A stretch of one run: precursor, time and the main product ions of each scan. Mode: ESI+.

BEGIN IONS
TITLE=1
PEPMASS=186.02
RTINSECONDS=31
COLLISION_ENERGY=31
77.15 57
95.10 115
97.16 21
100.16 24
104.12 115
109.18 42
110.14 436
111.10 62
120.01 128
123.13 194
125.13 45
126.13 26
127.15 27
129.14 32
138.11 40
139.08 216
140.18 57
141.18 22
143.04 168
149.16 61
150.94 145
153.02 42
154.11 28
156.54 28
157.23 191
158.21 47
167.09 871
168.25 355
169.09 836
170.02 999
END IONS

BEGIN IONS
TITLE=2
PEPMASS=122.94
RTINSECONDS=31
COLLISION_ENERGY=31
57.12 158
67.19 143
79.08 268
80.15 21
81.19 999
93.32 45
94.40 192
95.18 558
100.15 37
103.07 28
103.98 134
105.08 174
106.18 56
113.73 76
114.71 176
123.23 119
END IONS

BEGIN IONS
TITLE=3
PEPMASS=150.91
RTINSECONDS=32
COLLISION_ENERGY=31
89.15 29
93.15 56
95.14 30
104.12 32
105.08 27
107.12 754
109.16 186
117.01 27
118.00 63
122.10 70
123.11 349
127.24 31
130.98 44
132.02 453
133.01 999
134.12 26
END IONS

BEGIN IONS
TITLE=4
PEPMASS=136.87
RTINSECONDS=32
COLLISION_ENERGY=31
81.15 80
90.08 57
91.02 254
93.08 436
94.29 36
95.23 214
103.06 100
104.05 110
104.98 40
106.87 118
108.13 242
109.03 406
110.23 37
113.06 74
117.03 31
118.01 999
119.03 768
121.04 28
123.24 31
128.15 45
END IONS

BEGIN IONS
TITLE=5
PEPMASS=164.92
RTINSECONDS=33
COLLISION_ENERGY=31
89.00 22
104.25 24
105.11 25
107.14 61
108.16 39
109.13 43
117.07 44
118.05 259
119.09 70
120.08 33
121.06 135
122.11 43
123.11 62
131.94 987
133.02 247
134.03 456
135.06 35
136.09 124
137.12 97
145.91 505
146.95 999
147.96 29
150.00 42
165.05 105
END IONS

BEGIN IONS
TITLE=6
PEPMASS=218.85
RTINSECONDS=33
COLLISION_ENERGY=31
200.91 999
218.78 53
END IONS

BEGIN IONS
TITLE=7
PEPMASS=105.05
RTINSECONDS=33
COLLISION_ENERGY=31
87.14 999
END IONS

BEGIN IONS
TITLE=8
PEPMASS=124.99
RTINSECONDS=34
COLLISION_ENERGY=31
55.12 59
69.09 122
70.23 40
79.97 24
81.15 142
82.17 182
84.37 92
85.08 279
91.39 40
97.18 290
98.17 98
101.75 227
104.30 48
106.66 79
107.28 158
108.21 77
109.12 21
110.27 41
115.26 999
116.24 64
END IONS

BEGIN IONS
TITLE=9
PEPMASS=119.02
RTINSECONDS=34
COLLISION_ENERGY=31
101.01 999
119.02 26
END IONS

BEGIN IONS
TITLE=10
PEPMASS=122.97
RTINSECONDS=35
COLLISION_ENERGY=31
57.27 271
67.31 108
77.28 71
79.07 297
79.94 21
81.11 999
94.60 203
95.31 375
96.14 41
99.75 46
102.19 23
103.41 23
104.33 73
105.21 28
116.86 31
123.08 202
END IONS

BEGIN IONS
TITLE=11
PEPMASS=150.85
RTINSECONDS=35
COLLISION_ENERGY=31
93.12 29
105.17 21
107.14 276
109.10 76
118.19 21
122.09 21
123.18 153
126.81 215
132.16 175
132.99 999
133.99 22
END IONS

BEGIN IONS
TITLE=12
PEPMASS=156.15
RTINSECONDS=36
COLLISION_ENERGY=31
95.15 23
110.10 999
111.08 33
END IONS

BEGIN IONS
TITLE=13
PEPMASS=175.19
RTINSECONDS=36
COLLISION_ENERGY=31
60.10 493
70.15 50
112.11 55
114.23 37
116.07 490
117.20 21
130.17 391
140.10 26
157.08 718
158.11 999
159.15 43
END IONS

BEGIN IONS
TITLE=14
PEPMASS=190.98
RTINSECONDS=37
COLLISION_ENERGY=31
122.91 999
END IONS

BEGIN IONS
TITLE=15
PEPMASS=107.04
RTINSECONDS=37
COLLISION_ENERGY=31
79.15 95
89.00 302
107.01 999
END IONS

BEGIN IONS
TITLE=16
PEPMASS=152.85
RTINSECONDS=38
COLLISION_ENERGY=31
85.01 999
93.27 487
95.16 946
108.07 183
121.05 818
123.22 112
124.10 530
125.13 398
134.30 787
136.24 409
END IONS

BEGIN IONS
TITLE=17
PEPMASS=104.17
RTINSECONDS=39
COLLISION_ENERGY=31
60.21 999
61.16 27
104.20 345
END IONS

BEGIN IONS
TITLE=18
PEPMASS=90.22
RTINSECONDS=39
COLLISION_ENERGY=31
62.00 21
72.02 999
END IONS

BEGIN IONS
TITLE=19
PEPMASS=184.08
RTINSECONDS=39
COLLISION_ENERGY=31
60.11 135
71.12 27
86.12 999
87.16 63
125.03 299
166.16 39
END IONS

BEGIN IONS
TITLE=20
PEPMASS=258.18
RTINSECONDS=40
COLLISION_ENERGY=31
104.14 999
105.21 24
END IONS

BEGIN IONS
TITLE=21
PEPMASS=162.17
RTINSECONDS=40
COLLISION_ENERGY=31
60.15 997
61.26 36
85.12 67
102.21 359
103.07 999
104.12 40
END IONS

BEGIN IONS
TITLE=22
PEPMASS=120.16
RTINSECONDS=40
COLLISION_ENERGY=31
74.12 958
102.13 999
END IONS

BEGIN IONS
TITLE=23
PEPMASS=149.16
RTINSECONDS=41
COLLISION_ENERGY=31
102.09 205
103.15 22
130.06 999
131.08 136
END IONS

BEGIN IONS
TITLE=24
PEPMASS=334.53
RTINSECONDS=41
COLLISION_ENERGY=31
99.06 90
127.01 23
145.02 28
148.10 39
152.25 21
155.12 50
163.08 98
169.15 21
172.35 59
173.11 182
243.13 61
261.10 999
279.97 26
297.83 22
317.08 26
END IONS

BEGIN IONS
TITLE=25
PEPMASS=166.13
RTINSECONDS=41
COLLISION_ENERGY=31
56.12 68
74.11 365
75.08 999
102.18 41
120.15 26
131.04 68
147.93 67
149.05 764
END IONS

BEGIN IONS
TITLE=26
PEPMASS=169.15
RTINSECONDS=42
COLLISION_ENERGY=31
56.11 76
74.05 420
75.08 35
77.10 217
78.08 999
102.21 39
123.17 25
134.11 56
150.02 23
151.11 270
152.06 776
END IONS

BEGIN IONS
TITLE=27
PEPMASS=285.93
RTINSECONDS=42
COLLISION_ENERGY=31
268.02 999
END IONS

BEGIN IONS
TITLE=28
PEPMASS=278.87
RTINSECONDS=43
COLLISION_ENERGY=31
204.89 36
243.11 48
260.98 999
END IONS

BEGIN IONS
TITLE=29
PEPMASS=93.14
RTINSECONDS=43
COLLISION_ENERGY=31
57.12 69
75.17 999
END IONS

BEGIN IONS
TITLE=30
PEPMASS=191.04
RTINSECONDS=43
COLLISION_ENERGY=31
57.10 25
75.08 71
93.15 999
99.00 116
END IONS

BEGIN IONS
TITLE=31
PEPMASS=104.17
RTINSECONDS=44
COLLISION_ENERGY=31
58.13 419
86.14 999
END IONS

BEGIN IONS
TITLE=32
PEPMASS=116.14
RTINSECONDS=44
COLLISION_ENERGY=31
70.08 999
END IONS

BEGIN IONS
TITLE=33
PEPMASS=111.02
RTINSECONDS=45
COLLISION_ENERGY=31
53.15 58
66.66 45
68.29 75
69.24 503
70.26 66
81.23 203
82.42 359
83.15 999
91.06 75
93.04 404
94.30 49
111.21 38
END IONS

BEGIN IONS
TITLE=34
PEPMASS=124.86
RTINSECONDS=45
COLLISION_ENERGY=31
58.25 76
64.13 40
67.17 36
68.09 163
69.26 170
75.99 24
77.15 72
79.08 280
80.61 211
81.24 795
82.13 860
83.15 124
85.10 50
95.28 156
96.16 731
97.12 833
98.28 70
102.08 73
106.18 999
107.15 918
108.19 269
109.09 46
125.18 128
END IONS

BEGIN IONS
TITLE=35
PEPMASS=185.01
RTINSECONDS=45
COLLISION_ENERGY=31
75.16 46
86.22 98
93.12 999
110.09 98
125.09 22
138.18 23
139.09 85
156.09 39
157.21 45
166.07 45
167.07 176
END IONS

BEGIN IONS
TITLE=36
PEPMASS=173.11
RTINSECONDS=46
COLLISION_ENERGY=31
99.06 999
155.16 22
END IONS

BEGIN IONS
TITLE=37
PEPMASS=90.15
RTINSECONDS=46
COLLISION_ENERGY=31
61.32 32
62.14 109
72.16 999
73.18 37
END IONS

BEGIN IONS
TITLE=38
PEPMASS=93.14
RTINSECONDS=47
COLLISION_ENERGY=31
57.11 79
75.16 999
END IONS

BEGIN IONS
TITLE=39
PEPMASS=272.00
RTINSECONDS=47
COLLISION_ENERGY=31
93.19 56
254.90 999
END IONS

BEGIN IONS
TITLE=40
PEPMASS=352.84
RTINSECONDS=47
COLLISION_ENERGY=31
116.13 20
191.07 392
225.01 25
254.91 961
260.91 999
306.00 34
315.92 34
317.21 142
318.17 33
335.25 231
END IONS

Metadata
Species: Rattus norvegicus
Instrument: Thermo Q Exactive Orbitrap
Sample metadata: method: positive mode, reversed phase C18-PFP; material: brain tissue; chromatography: Reversed phase; ACE Excel 2 C18-PFP (100 x 2.1mm, 2um)
Dataset: Cocaine administration and withdrawal
